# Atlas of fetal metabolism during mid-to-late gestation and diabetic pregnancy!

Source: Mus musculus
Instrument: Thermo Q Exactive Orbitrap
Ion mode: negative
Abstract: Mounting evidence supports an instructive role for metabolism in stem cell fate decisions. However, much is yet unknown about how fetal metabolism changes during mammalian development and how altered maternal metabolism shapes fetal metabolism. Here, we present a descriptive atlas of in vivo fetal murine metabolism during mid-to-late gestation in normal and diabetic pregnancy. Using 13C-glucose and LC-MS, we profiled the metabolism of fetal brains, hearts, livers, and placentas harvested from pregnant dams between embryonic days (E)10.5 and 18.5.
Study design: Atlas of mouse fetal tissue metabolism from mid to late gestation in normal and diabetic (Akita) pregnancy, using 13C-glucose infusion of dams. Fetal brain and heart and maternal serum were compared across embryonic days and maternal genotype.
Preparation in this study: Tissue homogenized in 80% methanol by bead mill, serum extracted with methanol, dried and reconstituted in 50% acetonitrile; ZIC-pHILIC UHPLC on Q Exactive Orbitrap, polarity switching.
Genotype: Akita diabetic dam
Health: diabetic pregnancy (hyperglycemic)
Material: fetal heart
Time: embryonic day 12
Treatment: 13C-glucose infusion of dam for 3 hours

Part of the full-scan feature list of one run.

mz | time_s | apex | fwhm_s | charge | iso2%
230.904 | 691 | 1.3e4 | 53 | - | -
96.959 | 694 | 6.4e4 | 56 | - | -
386.033 | 694 | 2.7e4 | 25 | - | -
129.018 | 698 | 1.8e5 | 21 | - | -
585.047 | 698 | 1.7e5 | 18 | 1 | -
582.037 | 698 | 1.1e5 | 18 | 1 | -
601.010 | 698 | 1.1e5 | 21 | 1 | 16
182.934 | 698 | 6.6e4 | 29 | - | -
239.871 | 698 | 6.2e4 | 21 | - | -
197.009 | 698 | 3.9e4 | 25 | - | -
622.992 | 698 | 3.6e4 | 18 | - | -
318.848 | 698 | 2.2e4 | 25 | - | -
698.986 | 698 | 2.1e4 | 18 | - | -
184.931 | 698 | 2.1e4 | 18 | - | -
164.894 | 698 | 1.7e4 | 25 | - | -
218.030 | 698 | 1.5e4 | 14 | - | -
184.937 | 698 | 1.2e4 | 73 | - | -
222.015 | 698 | 1.2e4 | 25 | - | -
284.049 | 698 | 1.1e4 | 53 | - | -
240.870 | 702 | 1.6e5 | 21 | - | -
238.870 | 702 | 1.1e5 | 21 | - | -
237.871 | 702 | 1.0e5 | 21 | - | -
234.872 | 702 | 9.2e4 | 25 | - | -
242.873 | 702 | 5.9e4 | 21 | - | -
236.870 | 702 | 5.3e4 | 21 | - | -
162.892 | 702 | 4.8e4 | 21 | - | -
584.043 | 702 | 3.9e4 | 18 | - | -
289.010 | 702 | 3.7e4 | 18 | - | -
127.014 | 702 | 3.6e4 | 21 | - | -
160.892 | 702 | 3.4e4 | 21 | - | -
159.893 | 702 | 3.1e4 | 21 | - | -
210.004 | 702 | 3.0e4 | 43 | - | -
156.894 | 702 | 2.4e4 | 25 | - | -
607.030 | 702 | 1.9e4 | 18 | - | -
113.023 | 702 | 1.7e4 | 128 | - | -
604.020 | 702 | 1.7e4 | 18 | - | -
316.848 | 702 | 1.6e4 | 28 | - | -
182.900 | 702 | 1.6e4 | 25 | - | -
161.893 | 702 | 1.5e4 | 25 | - | -
158.892 | 702 | 1.5e4 | 14 | - | -
315.848 | 702 | 1.5e4 | 18 | - | -
616.977 | 702 | 1.4e4 | 14 | - | -
183.029 | 705 | 5.9e4 | 35 | - | -
163.998 | 705 | 4.7e4 | 21 | - | -
183.004 | 705 | 4.1e4 | 21 | - | -
185.027 | 705 | 2.0e4 | 88 | - | -
224.020 | 705 | 1.2e4 | 25 | - | -
256.890 | 705 | 1.2e4 | 50 | - | -
262.908 | 705 | 1.1e4 | 39 | - | -
150.937 | 705 | 1.1e4 | 56 | - | -
521.983 | 709 | 2.2e5 | 31 | 1 | 13
156.004 | 709 | 1.2e5 | 21 | - | -
543.950 | 709 | 9.2e4 | 25 | 1 | 17
271.473 | 709 | 3.6e4 | 31 | 2 | -
166.014 | 709 | 2.6e4 | 28 | - | -
565.933 | 709 | 1.8e4 | 14 | - | -
233.030 | 709 | 1.8e4 | 18 | - | -
559.930 | 709 | 1.5e4 | 21 | - | -
390.952 | 709 | 1.5e4 | 14 | - | -
188.954 | 709 | 1.4e4 | 50 | - | -
168.948 | 709 | 1.1e4 | 53 | - | -
88.003 | 709 | 1.1e4 | 288 | - | -
182.988 | 712 | 6.7e4 | 42 | - | -
345.128 | 712 | 4.0e4 | 21 | - | -
112.014 | 712 | 1.9e4 | 25 | - | -
306.167 | 712 | 1.9e4 | 24 | - | -
485.198 | 712 | 1.8e4 | 21 | - | -
421.123 | 712 | 1.6e4 | 21 | - | -
367.110 | 712 | 1.1e4 | 14 | - | -
323.146 | 716 | 2.0e5 | 28 | 1 | -
235.953 | 716 | 3.8e4 | 60 | - | -
196.894 | 716 | 1.3e4 | 79 | - | -
85.003 | 716 | 1.2e4 | 211 | - | -
350.860 | 716 | 1.2e4 | 123 | - | -
132.966 | 716 | 1.1e4 | 264 | - | -
182.982 | 719 | 1.3e4 | 28 | - | -
343.063 | 719 | 1.3e4 | 28 | - | -
319.063 | 723 | 2.1e5 | 20 | - | -
232.924 | 723 | 4.1e4 | 41 | - | -
385.016 | 723 | 2.9e4 | 24 | - | -
327.032 | 723 | 2.0e4 | 28 | - | -
476.145 | 723 | 1.7e4 | 17 | - | -
170.101 | 723 | 1.6e4 | 278 | - | -
252.081 | 723 | 1.4e4 | 17 | - | -
204.014 | 723 | 1.3e4 | 14 | - | -
343.035 | 723 | 1.3e4 | 17 | - | -
411.090 | 723 | 1.3e4 | 73 | - | -
386.986 | 723 | 1.2e4 | 24 | - | -
290.894 | 723 | 1.2e4 | 31 | - | -
453.125 | 723 | 1.2e4 | 17 | - | -
253.086 | 723 | 1.1e4 | 84 | - | -
265.057 | 726 | 2.1e5 | 28 | 1 | -
185.090 | 726 | 1.7e5 | 24 | - | -
313.186 | 726 | 1.4e5 | 24 | 1 | -
219.066 | 726 | 1.2e5 | 28 | - | -
203.088 | 726 | 1.2e5 | 31 | 1 | 15
195.905 | 726 | 9.2e4 | 65 | - | -
229.080 | 726 | 7.4e4 | 24 | - | -
287.039 | 726 | 6.5e4 | 28 | - | -
285.038 | 726 | 6.3e4 | 31 | - | -
265.045 | 726 | 4.3e4 | 28 | - | -
243.081 | 726 | 4.0e4 | 31 | - | -
251.062 | 726 | 3.9e4 | 20 | - | -
293.176 | 726 | 3.8e4 | 398 | - | -
281.022 | 726 | 3.8e4 | 28 | - | -
241.086 | 726 | 3.7e4 | 28 | - | -
278.921 | 726 | 3.6e4 | 129 | - | -
223.088 | 726 | 3.4e4 | 27 | - | -
291.055 | 726 | 3.3e4 | 24 | - | -
269.073 | 726 | 3.2e4 | 24 | - | -
331.184 | 726 | 2.9e4 | 20 | - | -
351.010 | 726 | 2.8e4 | 31 | - | -
212.088 | 726 | 2.7e4 | 24 | - | -
321.014 | 726 | 2.5e4 | 31 | - | -
243.075 | 726 | 2.3e4 | 20 | - | -
196.903 | 726 | 2.3e4 | 58 | - | -
115.919 | 726 | 2.3e4 | 24 | - | -
309.053 | 726 | 2.2e4 | 27 | - | -
433.144 | 726 | 2.2e4 | 14 | - | -
345.059 | 726 | 2.1e4 | 24 | - | -
334.142 | 726 | 2.0e4 | 24 | - | -
347.161 | 726 | 1.9e4 | 14 | - | -
118.050 | 726 | 1.9e4 | 186 | - | -
281.031 | 726 | 1.9e4 | 24 | - | -
305.037 | 726 | 1.9e4 | 28 | - | -
413.132 | 726 | 1.7e4 | 17 | - | -
269.061 | 726 | 1.7e4 | 24 | - | -
356.186 | 726 | 1.7e4 | 24 | - | -
245.023 | 726 | 1.7e4 | 17 | - | -
411.150 | 726 | 1.6e4 | 17 | - | -
303.013 | 726 | 1.5e4 | 24 | - | -
357.027 | 726 | 1.5e4 | 24 | - | -
427.127 | 726 | 1.5e4 | 14 | - | -
267.036 | 726 | 1.3e4 | 17 | - | -
447.008 | 726 | 1.3e4 | 17 | - | -
338.886 | 726 | 1.3e4 | 93 | - | -
146.094 | 726 | 1.1e4 | 14 | - | -
345.029 | 726 | 1.1e4 | 24 | - | -
140.982 | 730 | 3.2e5 | 20 | 1 | -
114.933 | 730 | 3.4e4 | 72 | - | -
356.897 | 730 | 2.3e4 | 111 | - | -
118.926 | 730 | 2.1e4 | 76 | - | -
139.006 | 730 | 2.1e4 | 285 | - | -
273.883 | 730 | 1.8e4 | 111 | - | -
129.999 | 730 | 1.6e4 | 357 | - | -
241.010 | 730 | 1.6e4 | 34 | - | -
277.057 | 730 | 1.4e4 | 20 | - | -
427.008 | 730 | 1.3e4 | 17 | - | -
139.974 | 730 | 1.3e4 | 20 | - | -
301.065 | 730 | 1.1e4 | 17 | - | -
272.883 | 733 | 8.8e4 | 94 | - | -
192.911 | 733 | 3.1e4 | 51 | - | -
260.910 | 733 | 2.0e4 | 115 | - | -
138.909 | 733 | 1.1e4 | 79 | - | -
117.927 | 736 | 7.1e4 | 83 | - | -
204.004 | 736 | 1.2e4 | 17 | - | -
210.004 | 740 | 7.3e4 | 17 | - | -
175.024 | 740 | 2.5e4 | 24 | - | -
131.993 | 743 | 2.8e4 | 21 | - | -
183.031 | 743 | 2.2e4 | 17 | - | -
210.991 | 743 | 2.1e4 | 17 | - | -
143.915 | 743 | 2.0e4 | 79 | - | -
173.008 | 743 | 1.5e4 | 21 | - | -
112.003 | 747 | 3.0e5 | 17 | - | -
418.039 | 747 | 6.4e4 | 17 | - | -
440.021 | 747 | 5.9e4 | 21 | - | -
358.018 | 747 | 3.1e4 | 21 | - | -
386.008 | 747 | 2.7e4 | 17 | - | -
531.150 | 747 | 2.5e4 | 17 | - | -
462.004 | 747 | 2.4e4 | 17 | - | -
461.989 | 747 | 1.9e4 | 14 | - | -
380.905 | 747 | 1.6e4 | 87 | - | -
316.890 | 747 | 1.5e4 | 76 | - | -
302.928 | 747 | 1.5e4 | 84 | - | -
553.132 | 747 | 1.3e4 | 14 | - | -
341.191 | 747 | 1.3e4 | 14 | - | -
385.995 | 747 | 1.3e4 | 17 | - | -
401.972 | 747 | 1.1e4 | 14 | - | -
216.964 | 747 | 1.1e4 | 108 | - | -
159.527 | 750 | 2.1e5 | 21 | 2 | -
183.988 | 750 | 2.0e5 | 17 | - | -
364.026 | 750 | 1.0e5 | 21 | - | -
240.051 | 750 | 8.7e4 | 21 | - | -
424.036 | 750 | 7.2e4 | 17 | - | -
198.988 | 750 | 6.8e4 | 21 | - | -
225.999 | 750 | 5.8e4 | 17 | - | -
494.174 | 750 | 5.7e4 | 17 | - | -
358.009 | 750 | 5.2e4 | 21 | - | -
516.157 | 750 | 4.9e4 | 17 | - | -
216.051 | 750 | 4.5e4 | 21 | - | -
336.898 | 750 | 3.5e4 | 154 | - | -
110.023 | 750 | 3.3e4 | 21 | - | -
364.014 | 750 | 2.9e4 | 24 | - | -
379.990 | 750 | 2.7e4 | 21 | - | -
128.526 | 750 | 2.6e4 | 14 | - | -
502.013 | 750 | 2.5e4 | 17 | - | -
440.008 | 750 | 2.3e4 | 17 | - | -
641.132 | 750 | 2.3e4 | 14 | - | -
423.039 | 750 | 2.1e4 | 14 | - | -
173.096 | 750 | 1.7e4 | 24 | - | -
446.018 | 750 | 1.4e4 | 17 | - | -
380.001 | 750 | 1.4e4 | 14 | - | -
182.009 | 750 | 1.3e4 | 14 | - | -
131.081 | 753 | 1.8e5 | 27 | - | -
271.081 | 753 | 8.9e4 | 27 | - | -
235.079 | 753 | 7.2e4 | 31 | - | -
369.198 | 753 | 6.7e4 | 17 | - | -
347.216 | 753 | 5.5e4 | 20 | - | -
138.986 | 753 | 4.5e4 | 119 | - | -
174.101 | 753 | 4.2e4 | 27 | - | -
234.004 | 753 | 4.1e4 | 20 | - | -
384.192 | 753 | 4.1e4 | 27 | - | -
252.015 | 753 | 3.5e4 | 20 | - | -
253.076 | 753 | 3.2e4 | 31 | - | -
211.060 | 753 | 2.7e4 | 27 | - | -
373.066 | 753 | 2.1e4 | 27 | - | -
233.030 | 753 | 1.7e4 | 20 | - | -
391.180 | 753 | 1.6e4 | 17 | - | -
293.051 | 753 | 1.5e4 | 24 | - | -
445.193 | 753 | 1.4e4 | 17 | - | -
251.094 | 753 | 1.4e4 | 20 | - | -
451.043 | 753 | 1.4e4 | 31 | - | -
144.066 | 753 | 1.2e4 | 274 | - | -
189.040 | 753 | 1.1e4 | 17 | - | -
455.015 | 753 | 1.1e4 | 24 | - | -
293.063 | 757 | 8.6e4 | 27 | - | -
229.061 | 757 | 7.4e4 | 27 | - | -
213.084 | 757 | 5.3e4 | 31 | - | -
178.059 | 757 | 5.2e4 | 24 | - | -
279.069 | 757 | 4.5e4 | 31 | - | -
257.087 | 757 | 4.1e4 | 27 | - | -
295.033 | 757 | 3.9e4 | 31 | - | -
164.983 | 757 | 3.7e4 | 83 | - | -
301.051 | 757 | 3.3e4 | 31 | - | -
315.045 | 757 | 3.3e4 | 24 | - | -
362.148 | 757 | 2.7e4 | 27 | - | -
156.077 | 757 | 2.4e4 | 24 | - | -
335.026 | 757 | 1.7e4 | 27 | - | -
163.987 | 757 | 1.7e4 | 87 | - | -
104.999 | 757 | 1.6e4 | 133 | - | -
355.055 | 757 | 1.3e4 | 24 | - | -
319.048 | 757 | 1.1e4 | 24 | - | -
331.010 | 757 | 1.1e4 | 27 | - | -
242.961 | 760 | 2.2e4 | 80 | - | -
377.037 | 760 | 1.1e4 | 27 | - | -
251.053 | 760 | 1.1e4 | 20 | - | -
137.990 | 764 | 1.2e4 | 133 | - | -
239.019 | 764 | 1.2e4 | 13 | - | -
198.954 | 771 | 1.6e5 | 140 | - | -
260.929 | 771 | 2.5e4 | 123 | - | -
173.081 | 771 | 1.6e4 | 166 | - | -
264.943 | 771 | 1.2e4 | 84 | - | -
241.965 | 771 | 1.2e4 | 84 | - | -
187.097 | 771 | 1.1e4 | 281 | - | -
187.119 | 774 | 2.3e5 | 28 | 1 | -
276.932 | 774 | 8.1e4 | 137 | - | -
300.903 | 774 | 2.2e4 | 179 | - | -
277.931 | 774 | 1.8e4 | 123 | - | -
188.994 | 774 | 1.6e4 | 28 | - | -
221.936 | 774 | 1.2e4 | 106 | - | -
197.957 | 777 | 4.5e4 | 115 | - | -
209.101 | 777 | 3.8e4 | 25 | - | -
320.896 | 777 | 3.7e4 | 95 | - | -
299.913 | 777 | 1.5e4 | 158 | - | -
258.921 | 781 | 8.4e4 | 147 | - | -
257.925 | 781 | 2.5e4 | 130 | - | -
182.009 | 781 | 1.8e4 | 14 | - | -
259.921 | 781 | 1.6e4 | 137 | - | -
200.950 | 781 | 1.1e4 | 87 | - | -
319.899 | 781 | 1.1e4 | 135 | - | -
335.902 | 781 | 1.1e4 | 119 | - | -
378.880 | 781 | 1.1e4 | 95 | - | -
182.938 | 784 | 8.0e4 | 39 | - | -
182.930 | 784 | 3.8e4 | 45 | - | -
275.935 | 784 | 2.4e4 | 116 | - | -
225.004 | 784 | 2.2e4 | 18 | - | -
199.953 | 784 | 1.8e4 | 147 | - | -
360.869 | 784 | 1.5e4 | 101 | - | -
256.945 | 784 | 1.2e4 | 116 | - | -
182.936 | 788 | 9.1e4 | 45 | - | -
196.975 | 788 | 8.9e4 | 18 | - | -
220.936 | 788 | 8.8e4 | 155 | - | -
219.939 | 788 | 2.5e4 | 112 | - | -
316.911 | 788 | 1.2e4 | 127 | - | -
298.913 | 792 | 8.3e4 | 155 | - | -
182.988 | 792 | 7.7e4 | 38 | - | -
112.936 | 792 | 5.1e4 | 25 | - | -
297.917 | 792 | 2.6e4 | 92 | - | -
317.874 | 792 | 2.2e4 | 25 | - | -
278.928 | 792 | 1.4e4 | 108 | - | -
398.872 | 795 | 1.1e4 | 106 | - | -
160.969 | 799 | 2.5e4 | 133 | - | -
449.105 | 799 | 2.3e4 | 18 | - | -
209.009 | 799 | 1.6e4 | 18 | - | -
410.042 | 799 | 1.1e4 | 94 | - | -
238.888 | 810 | 2.2e4 | 63 | - | -
214.939 | 810 | 1.1e4 | 145 | - | -
230.904 | 810 | 1.1e4 | 107 | - | -
132.983 | 813 | 2.1e4 | 149 | - | -
172.976 | 813 | 1.4e4 | 156 | - | -
184.934 | 817 | 2.7e4 | 100 | - | -
358.880 | 817 | 1.5e4 | 107 | - | -
210.917 | 817 | 1.3e4 | 138 | - | -
240.022 | 817 | 1.3e4 | 169 | - | -
260.892 | 817 | 1.2e4 | 166 | - | -
182.995 | 820 | 2.5e4 | 25 | - | -
182.944 | 820 | 1.9e4 | 152 | - | -
284.049 | 820 | 1.6e4 | 142 | - | -
156.939 | 820 | 1.5e4 | 163 | - | -
152.970 | 820 | 1.4e4 | 166 | - | -
99.970 | 820 | 1.2e4 | 152 | - | -
225.004 | 824 | 5.7e4 | 25 | - | -
360.888 | 824 | 1.7e4 | 95 | - | -
236.921 | 824 | 1.4e4 | 159 | - | -
74.993 | 828 | 6.6e4 | 291 | - | -
241.994 | 828 | 2.1e4 | 18 | - | -
182.938 | 831 | 7.9e4 | 18 | - | -
300.853 | 835 | 2.2e4 | 25 | - | -
218.971 | 835 | 1.4e4 | 18 | - | -
260.874 | 838 | 1.7e5 | 28 | - | -
118.941 | 838 | 6.9e4 | 28 | - | -
282.856 | 838 | 5.7e4 | 28 | - | -
358.850 | 838 | 2.5e4 | 28 | - | -
322.848 | 838 | 1.7e4 | 28 | - | -
280.861 | 838 | 1.7e4 | 28 | - | -
294.849 | 838 | 1.7e4 | 28 | - | -
378.843 | 838 | 1.6e4 | 21 | - | -
316.831 | 838 | 1.5e4 | 25 | - | -
276.847 | 838 | 1.5e4 | 28 | - | -
471.961 | 838 | 1.5e4 | 21 | - | -
138.931 | 838 | 1.5e4 | 36 | - | -
266.038 | 838 | 1.4e4 | 139 | - | -
278.872 | 838 | 1.4e4 | 36 | - | -
298.829 | 838 | 1.3e4 | 18 | - | -
182.956 | 842 | 7.6e4 | 39 | - | -
182.980 | 842 | 2.5e4 | 71 | - | -
123.945 | 842 | 2.0e4 | 14 | - | -
252.999 | 842 | 1.8e4 | 25 | - | -
380.832 | 842 | 1.7e4 | 36 | - | -
146.920 | 842 | 1.5e4 | 25 | - | -
76.990 | 842 | 1.4e4 | 264 | - | -
240.896 | 842 | 1.3e4 | 25 | - | -
96.959 | 846 | 3.1e4 | 67 | - | -
416.834 | 846 | 1.3e4 | 96 | - | -
166.077 | 846 | 1.1e4 | 124 | - | -
340.840 | 849 | 1.5e5 | 25 | - | -
158.924 | 849 | 1.2e5 | 32 | - | -
182.991 | 849 | 8.6e4 | 82 | - | -
406.902 | 849 | 5.2e4 | 92 | 1 | -
358.838 | 849 | 3.5e4 | 32 | - | -
380.820 | 849 | 2.3e4 | 32 | - | -
150.937 | 849 | 1.8e4 | 173 | - | -
438.817 | 849 | 1.7e4 | 28 | - | -
384.804 | 849 | 1.7e4 | 18 | - | -
180.988 | 849 | 1.7e4 | 28 | - | -
362.822 | 852 | 4.6e4 | 25 | - | -
142.962 | 852 | 2.2e4 | 159 | - | -
356.805 | 852 | 1.9e4 | 25 | - | -
186.904 | 852 | 1.8e4 | 32 | - | -
360.827 | 852 | 1.5e4 | 32 | - | -
438.804 | 852 | 1.1e4 | 49 | - | -
183.030 | 856 | 4.4e4 | 36 | - | -
154.959 | 856 | 4.0e4 | 124 | - | -
190.918 | 856 | 2.9e4 | 135 | - | -
184.989 | 856 | 2.9e4 | 82 | - | -
178.914 | 856 | 2.4e4 | 28 | - | -
234.926 | 856 | 1.5e4 | 139 | - | -
182.899 | 859 | 4.2e4 | 78 | - | -
268.071 | 859 | 3.2e4 | 152 | - | -
117.040 | 859 | 1.6e4 | 253 | - | -
188.954 | 863 | 3.0e4 | 149 | - | -
194.940 | 863 | 2.3e4 | 166 | - | -
214.933 | 863 | 2.3e4 | 139 | - | -
305.994 | 863 | 2.2e4 | 159 | - | -
182.946 | 863 | 1.7e4 | 98 | - | -
307.995 | 863 | 1.4e4 | 163 | - | -
430.873 | 863 | 1.3e4 | 125 | - | -
408.891 | 863 | 1.2e4 | 121 | - | -
266.011 | 863 | 1.2e4 | 145 | - | -
316.882 | 863 | 1.2e4 | 57 | - | -
183.003 | 863 | 1.1e4 | 21 | - | -
116.906 | 863 | 1.1e4 | 271 | - | -
235.953 | 867 | 3.0e4 | 103 | - | -
168.948 | 867 | 1.8e4 | 149 | - | -
174.940 | 867 | 1.4e4 | 139 | - | -
312.172 | 867 | 1.3e4 | 271 | - | -
328.925 | 870 | 1.2e5 | 117 | 1 | -
154.946 | 870 | 5.1e4 | 128 | - | -
174.954 | 870 | 2.8e4 | 153 | - | -
242.978 | 870 | 2.3e4 | 21 | - | -
290.017 | 870 | 1.4e4 | 145 | - | -
372.877 | 870 | 1.4e4 | 113 | - | -
75.993 | 870 | 1.3e4 | 207 | - | -
315.885 | 870 | 1.1e4 | 46 | - | -
206.046 | 874 | 9.6e4 | 173 | - | -
173.957 | 874 | 3.8e4 | 163 | - | -
258.892 | 874 | 3.4e4 | 159 | - | -
172.916 | 874 | 3.1e4 | 159 | - | -
152.983 | 874 | 1.6e4 | 121 | - | -
212.950 | 874 | 1.5e4 | 107 | - | -
